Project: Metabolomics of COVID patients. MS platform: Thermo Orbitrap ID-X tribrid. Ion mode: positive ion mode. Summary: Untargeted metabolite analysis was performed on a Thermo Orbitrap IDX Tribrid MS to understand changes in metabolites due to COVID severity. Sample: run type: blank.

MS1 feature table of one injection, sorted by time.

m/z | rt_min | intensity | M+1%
465.3400 | 10.83 | 5.5e5 | -
326.3781 | 10.83 | 5.0e5 | -
254.2559 | 10.83 | 4.2e5 | -
199.1514 | 10.83 | 3.2e5 | -
358.3314 | 10.83 | 2.6e5 | -
303.2296 | 10.83 | 1.0e6 | -
223.0637 | 10.83 | 7.6e5 | -
445.2654 | 10.83 | 6.5e5 | -
171.1380 | 10.83 | 6.0e5 | -
391.2636 | 10.83 | 5.5e5 | -
300.2436 | 10.83 | 4.7e5 | -
446.1202 | 10.83 | 3.5e5 | -
81.3235 | 10.83 | 3.4e5 | -
311.2204 | 10.83 | 3.1e5 | -
307.2519 | 10.83 | 3.1e5 | -
365.2661 | 10.84 | 1.1e6 | -
411.2710 | 10.84 | 8.2e5 | -
295.2453 | 10.84 | 7.4e5 | -
253.2890 | 10.84 | 6.6e5 | -
141.0910 | 10.84 | 4.0e5 | -
353.3239 | 10.85 | 1.8e6 | -
309.2786 | 10.85 | 8.9e5 | -
325.2352 | 10.85 | 8.1e5 | -
76.0759 | 10.85 | 6.3e5 | -
106.0864 | 10.85 | 5.0e5 | -
139.0754 | 10.85 | 3.6e5 | -
285.1310 | 10.85 | 2.6e5 | -
374.3029 | 10.85 | 3.3e6 | 24
405.2617 | 10.85 | 8.0e5 | -
399.3471 | 10.85 | 5.3e5 | -
411.1989 | 10.85 | 4.8e5 | -
354.2847 | 10.85 | 4.6e5 | -
183.1379 | 10.85 | 4.6e5 | -
385.3135 | 10.85 | 3.8e5 | -
325.1622 | 10.85 | 3.7e5 | -
445.2277 | 10.85 | 3.3e5 | -
119.0856 | 10.85 | 3.1e5 | -
130.0652 | 10.85 | 3.0e5 | -
281.2299 | 10.85 | 2.5e5 | -
412.2932 | 10.86 | 1.9e6 | -
